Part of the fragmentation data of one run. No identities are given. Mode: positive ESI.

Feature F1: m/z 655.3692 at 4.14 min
655.372 74
651.030 55
622.018 55
614.319 53
611.344 93
610.317 68
609.326 691
608.684 53
599.585 55
505.681 60
490.194 62
469.910 55
467.086 62
424.499 59
369.071 70
362.136 55
343.170 68
342.081 66
299.062 55
293.189 227
292.173 344
291.172 999
289.157 59
276.180 87
275.178 181
275.139 89
273.161 381
272.198 59
265.254 57
231.151 193
229.140 53
204.104 64
181.124 53
168.107 266
167.084 98
150.090 160

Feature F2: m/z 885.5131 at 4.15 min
885.515 999
883.506 75
761.415 147
760.422 420
750.341 62
692.171 68
643.871 62
641.984 66
640.470 64
637.359 66
636.361 68
635.341 391
634.318 60
628.082 64
593.776 62
592.282 64
574.500 77
567.726 70
562.158 64
561.177 77
555.951 64
549.352 94
511.263 83
510.260 85
500.379 70
472.086 107
469.251 58
468.248 115
455.712 70
402.150 58
343.165 359
283.140 64
263.155 62
229.054 75
225.137 107
152.070 73

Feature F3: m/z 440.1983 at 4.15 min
430.725 97
425.314 94
403.088 97
396.954 158
392.483 94
385.031 137
367.386 111
354.093 87
351.169 90
351.082 191
344.962 111
344.171 94
343.165 221
339.221 87
325.111 141
323.176 87
311.018 107
297.923 127
279.032 158
274.323 168
254.947 94
237.103 101
234.138 97
214.792 158
211.133 97
199.155 101
196.160 101
187.153 171
177.055 999
166.867 101
163.037 94
156.926 107
146.034 97
145.026 282
126.087 94
117.034 134

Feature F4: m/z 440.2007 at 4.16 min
423.294 119
422.164 119
377.206 86
367.157 86
366.289 148
352.092 89
351.091 185
344.969 148
327.229 86
315.169 214
310.089 96
306.071 86
301.148 102
291.140 86
289.124 92
288.882 102
273.171 105
270.119 115
265.047 109
264.966 96
230.184 79
216.011 102
210.892 139
205.165 105
202.001 99
178.059 86
177.055 999
176.956 76
165.056 89
147.046 96
145.035 250
140.066 82
132.969 89
126.095 175
117.031 102
115.078 79

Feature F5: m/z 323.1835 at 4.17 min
323.185 999
321.319 50
316.662 75
310.665 63
305.263 63
301.674 94
296.962 94
284.214 60
279.999 69
275.162 82
273.189 63
267.129 79
267.036 66
266.020 94
256.909 82
253.809 69
251.143 57
251.081 72
244.223 53
242.073 126
229.085 69
227.051 60
225.046 57
217.150 57
198.022 63
194.124 88
179.079 63
175.033 53
168.102 63
165.065 63
163.028 110
154.133 85
138.130 72
129.023 72
110.994 69

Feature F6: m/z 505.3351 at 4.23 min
505.335 999
487.321 69
485.704 71
482.117 69
473.378 53
466.292 61
452.327 53
444.323 126
426.298 55
425.153 57
421.184 57
414.110 71
406.882 61
394.407 53
370.122 53
369.998 63
362.097 61
343.264 61
326.651 63
300.956 57
292.100 57
289.095 53
285.113 61
278.970 53
277.210 73
273.226 75
232.164 71
231.011 55
219.095 65
205.037 59
166.104 71
161.129 65
149.098 83
126.088 53
126.060 57
97.091 67

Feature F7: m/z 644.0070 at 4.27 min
644.009 999
641.246 114
641.007 102
640.979 92
619.270 86
612.185 76
609.312 69
608.091 81
602.029 122
595.305 66
593.582 76
589.984 66
561.028 69
542.706 64
506.495 71
490.974 64
476.859 71
425.121 69
423.284 71
414.666 66
374.136 71
367.160 64
349.144 89
339.096 89
310.885 66
305.052 89
304.995 69
298.061 64
289.129 66
287.882 76
286.964 86
243.077 71
216.024 66
212.134 69
207.107 97
102.068 69

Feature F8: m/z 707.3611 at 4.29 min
707.363 810
703.924 126
685.286 110
661.664 110
647.248 93
646.010 103
645.446 106
645.022 126
644.007 999
631.090 110
624.611 93
622.038 153
602.887 93
600.568 110
600.150 186
596.373 143
595.364 116
593.350 100
576.927 133
562.251 103
538.294 100
517.216 106
470.246 143
457.192 126
419.280 106
416.137 110
407.254 93
371.040 90
339.993 106
326.150 106
313.199 110
232.063 110
220.097 103
170.065 110
149.062 110
137.058 90

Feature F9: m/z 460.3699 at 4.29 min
460.373 999
458.346 111
457.952 95
449.485 86
442.389 101
437.258 95
426.515 79
426.228 79
420.117 73
419.212 76
407.261 70
403.236 92
401.668 133
363.178 124
341.243 86
340.161 79
313.223 95
311.184 70
309.196 120
305.125 92
290.098 89
288.700 73
241.199 70
217.165 105
214.071 70
209.112 76
205.167 70
203.172 101
185.125 73
175.132 98
165.097 76
145.100 105
140.071 76
126.096 76
126.035 70
125.153 95

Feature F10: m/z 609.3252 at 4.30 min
609.326 999
588.979 73
566.727 71
557.295 76
545.039 66
526.645 68
524.200 83
495.059 73
486.259 110
485.251 234
484.246 568
484.164 134
455.228 66
447.374 78
428.204 76
411.228 71
382.184 85
332.170 102
331.167 268
323.160 83
318.215 63
317.149 168
299.148 71
294.196 71
293.176 102
291.138 63
289.038 66
285.160 102
271.041 68
236.997 63
235.112 73
177.047 68
175.020 83
169.998 90
143.083 73
126.093 76

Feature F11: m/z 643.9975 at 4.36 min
641.510 418
641.005 865
604.491 373
602.026 999
597.216 418
586.458 477
569.039 373
543.367 373
524.202 373
522.182 373
487.185 403
459.986 373
455.146 492
441.957 432
430.523 492
426.929 388
416.352 403
408.231 403
390.863 388
390.138 432
383.159 432
371.161 373
358.927 358
350.222 492
342.193 388
335.078 447
293.194 388
276.892 418
267.996 388
252.132 403
247.998 432
239.069 373
191.028 418
177.053 447
156.996 522
131.001 388

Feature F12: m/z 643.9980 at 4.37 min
644.007 999
641.402 126
626.337 100
602.004 216
600.961 103
595.340 86
570.646 96
565.213 86
520.629 103
500.888 139
497.529 136
494.672 100
475.235 93
468.670 96
460.786 120
455.163 103
447.112 103
440.862 126
411.220 96
406.654 86
400.012 100
362.136 86
359.916 83
337.984 133
315.053 100
307.080 116
304.952 90
302.867 83
291.150 90
291.067 83
269.038 110
264.953 100
214.999 133
200.047 100
177.032 83
166.096 100

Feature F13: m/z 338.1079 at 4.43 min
338.110 999
336.146 155
329.301 132
327.312 146
326.840 146
326.158 182
321.191 114
314.027 137
308.896 82
305.174 100
304.908 100
303.148 91
295.993 105
293.231 78
292.922 82
289.133 182
285.096 100
281.177 87
258.107 96
254.124 100
248.978 105
243.030 100
232.061 123
223.901 114
221.158 82
213.977 91
213.039 96
199.068 128
180.081 105
176.148 96
159.010 201
145.106 109
142.089 105
139.106 114
99.042 109
96.088 73

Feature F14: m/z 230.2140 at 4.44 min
220.019 87
209.037 44
199.066 70
187.020 53
186.205 44
184.208 999
184.173 44
183.004 92
175.144 46
168.947 53
151.147 51
140.986 61
126.080 70
122.914 41
102.056 46

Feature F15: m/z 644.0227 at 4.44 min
642.504 245
641.691 550
641.022 775
635.254 326
598.990 265
598.001 367
593.229 306
588.940 377
584.150 500
563.164 255
561.302 265
558.625 275
542.858 306
540.212 245
522.337 265
499.997 336
469.260 306
467.041 275
436.463 296
414.966 245
383.172 265
378.883 326
350.216 744
349.217 999
329.682 245
321.059 245
316.043 245
282.120 265
268.990 306
245.091 275
227.021 285
224.130 785
216.121 367
152.051 265
140.079 316
126.090 245

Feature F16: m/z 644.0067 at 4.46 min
644.011 999
641.012 57
635.216 69
608.214 57
604.826 64
603.097 69
598.742 57
572.742 83
572.561 60
569.234 71
536.785 67
529.616 62
524.467 62
515.139 67
509.117 67
507.599 67
503.698 83
502.739 117
488.749 64
478.215 57
431.161 60
417.218 57
409.132 60
393.034 60
370.756 62
365.202 67
349.210 165
343.068 69
330.152 62
315.061 87
295.085 73
289.157 64
249.068 67
205.063 85
179.007 78
104.117 55

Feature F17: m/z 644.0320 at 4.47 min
642.315 507
640.999 698
639.871 444
637.869 428
620.917 381
619.988 381
590.243 396
557.908 381
530.124 444
481.950 428
470.661 603
466.257 365
434.047 523
433.162 460
427.418 492
422.178 365
408.866 428
405.120 476
400.091 412
371.015 539
350.229 444
349.197 365
348.170 476
301.923 587
280.177 460
272.061 571
271.097 428
269.933 603
227.067 381
224.130 999
222.110 396
187.966 396
182.117 381
181.078 381
179.107 444
121.020 571

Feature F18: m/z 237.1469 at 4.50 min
237.147 999
229.029 75
227.054 72
217.980 75
215.081 111
210.921 65
207.984 104
204.886 65
148.974 59
131.005 108
84.959 82

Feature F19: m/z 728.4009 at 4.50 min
662.009 53
616.901 54
616.708 48
597.341 152
596.352 408
595.348 999
595.283 77
594.350 90
593.333 78
571.184 48
549.514 48
515.934 56
493.149 46
490.079 62
471.262 86
470.263 155
448.306 46
445.126 51
436.215 101
394.159 62
346.180 62
345.176 144
344.171 58
328.180 48
327.037 53
312.142 88
311.133 131
272.152 48
259.137 59
259.096 61
251.119 192
235.973 61
175.031 53
166.086 64
160.075 48
122.098 54

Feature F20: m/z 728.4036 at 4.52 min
726.384 302
708.744 110
702.038 85
686.325 95
597.355 101
596.344 211
595.354 999
593.362 123
537.118 85
536.746 101
525.249 88
512.293 104
473.271 85
471.279 158
470.276 195
452.803 91
448.082 91
436.226 199
414.651 85
371.197 98
359.011 104
357.185 88
345.180 400
343.174 139
325.154 98
314.668 85
311.143 548
310.120 189
309.132 88
281.260 88
251.116 233
243.091 95
238.110 85
211.114 98
193.099 82
126.094 164

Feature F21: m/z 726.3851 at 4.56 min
726.387 999
723.418 20
721.948 18
708.378 29
690.373 43
666.369 31
603.298 27
602.308 32
601.289 49
600.296 17
595.350 29
584.303 32
583.289 39
545.312 22
543.289 27
542.288 30
541.282 152
504.993 19
476.245 21
458.206 51
436.235 19
417.193 21
416.194 64
357.182 25
356.181 26
345.173 25
344.174 98
343.168 122
325.152 20
309.122 65
291.110 19
271.149 24
249.107 17
179.097 26
177.054 21
150.095 51

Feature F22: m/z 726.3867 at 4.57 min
726.379 999
724.374 126
708.363 176
704.725 100
703.049 106
666.370 109
602.305 226
601.289 273
600.275 112
595.358 106
587.295 120
583.252 153
541.275 220
492.034 94
476.220 88
451.039 91
447.678 85
417.205 173
416.200 170
379.939 100
345.178 215
344.173 282
343.170 585
343.117 120
342.163 97
339.656 94
326.166 88
310.123 106
309.123 138
289.208 97
285.158 135
258.979 85
258.263 138
223.108 109
212.136 120
150.090 197

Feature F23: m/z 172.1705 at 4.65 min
172.172 999
166.002 62
164.002 51
161.963 36
150.014 242
148.973 42
142.987 47
132.002 34
131.935 45
129.102 45
88.953 36
84.959 181

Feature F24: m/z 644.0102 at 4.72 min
644.012 999
641.348 81
641.003 143
622.107 91
614.150 88
609.290 81
597.548 75
594.310 75
582.011 140
580.032 81
579.018 88
575.205 81
568.178 75
529.708 75
525.327 85
516.253 75
506.051 111
500.112 101
493.165 107
486.889 91
482.064 111
471.217 75
454.209 111
435.092 75
345.178 94
334.692 85
269.003 91
267.282 78
239.007 78
218.096 104
212.111 107
210.116 85
200.178 78
153.078 94
126.091 85
112.991 81

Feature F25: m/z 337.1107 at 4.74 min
337.106 999
335.201 21
334.241 21
330.974 24
330.937 26
318.981 34
318.656 44
315.269 24
314.212 30
313.106 28
300.242 22
294.164 42
289.272 29
275.956 21
275.074 41
260.223 29
255.218 32
249.118 29
246.939 34
217.084 44
210.920 28
207.000 30
193.027 36
180.102 78
179.098 21
170.018 24
158.989 26
154.903 37
152.070 42
126.998 45
111.081 32
83.087 30

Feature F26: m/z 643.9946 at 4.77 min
641.502 574
641.014 999
639.991 701
636.294 552
604.109 574
600.326 552
580.758 510
566.292 659
562.783 616
552.061 552
541.213 510
527.155 552
504.177 552
498.172 765
497.744 787
489.150 510
439.073 872
383.166 680
379.030 595
348.183 935
336.212 850
320.899 638
311.146 489
299.792 638
276.869 616
273.070 808
272.140 552
263.069 489
253.108 787
250.082 574
181.011 552
173.119 574
160.017 744
158.939 723
124.079 680
117.999 595

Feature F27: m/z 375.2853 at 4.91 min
362.001 44
361.004 52
359.290 72
358.288 380
357.282 999
355.213 55
344.056 44
339.271 136
339.237 56
339.006 42
333.064 61
320.921 44
308.872 53
285.953 48
281.100 47
262.189 69
261.166 53
259.097 50
249.186 70
249.088 48
247.164 44
246.969 44
243.215 50
220.949 42
203.153 48
201.167 41
185.127 70
177.162 41
175.112 41
173.102 47
149.134 69
147.113 106
135.121 92
121.103 70
107.008 53
95.085 75

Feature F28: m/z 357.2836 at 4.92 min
357.279 999
355.292 69
339.271 109
301.036 65
275.284 55
275.203 65
262.193 55
247.171 160
229.060 71
221.150 76
209.067 57
201.128 55
195.135 84
190.888 76
181.126 109
177.121 122
175.155 69
174.094 59
173.133 107
167.108 120
163.146 61
161.133 118
149.132 78
147.109 73
145.105 105
135.115 97
123.072 57
119.089 124
110.104 73
109.102 78
100.045 73
99.078 63
95.084 107
86.062 88
84.963 67
83.077 61

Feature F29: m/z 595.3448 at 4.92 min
595.348 999
593.246 70
571.590 92
570.618 92
568.987 92
550.933 75
533.018 95
517.378 87
493.763 70
471.258 167
470.312 75
470.261 511
470.165 73
468.253 109
455.197 87
445.697 81
439.145 64
425.660 73
410.882 67
368.180 78
347.178 81
346.194 137
345.186 329
310.912 78
305.193 89
299.166 75
285.158 126
277.149 75
276.940 64
232.097 75
225.131 61
212.136 64
211.127 64
180.101 73
178.088 70
166.088 67

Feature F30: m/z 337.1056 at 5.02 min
337.107 999
335.284 26
333.869 24
331.216 36
330.063 41
328.201 50
326.918 26
315.182 33
310.928 29
309.113 35
299.047 29
297.117 33
287.125 29
281.183 30
271.112 32
263.135 39
253.207 42
238.038 35
201.008 30
181.044 48
140.061 24
118.003 50
88.075 50

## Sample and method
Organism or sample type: Homo sapiens
Mass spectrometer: impact
This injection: clinical group: healthy; method: C18 reverse phase, ESI positive, Maxis Impact HD; time: day 18; extract: ethanol-water (9:1); material: feces
Title: Malawi Legume Study
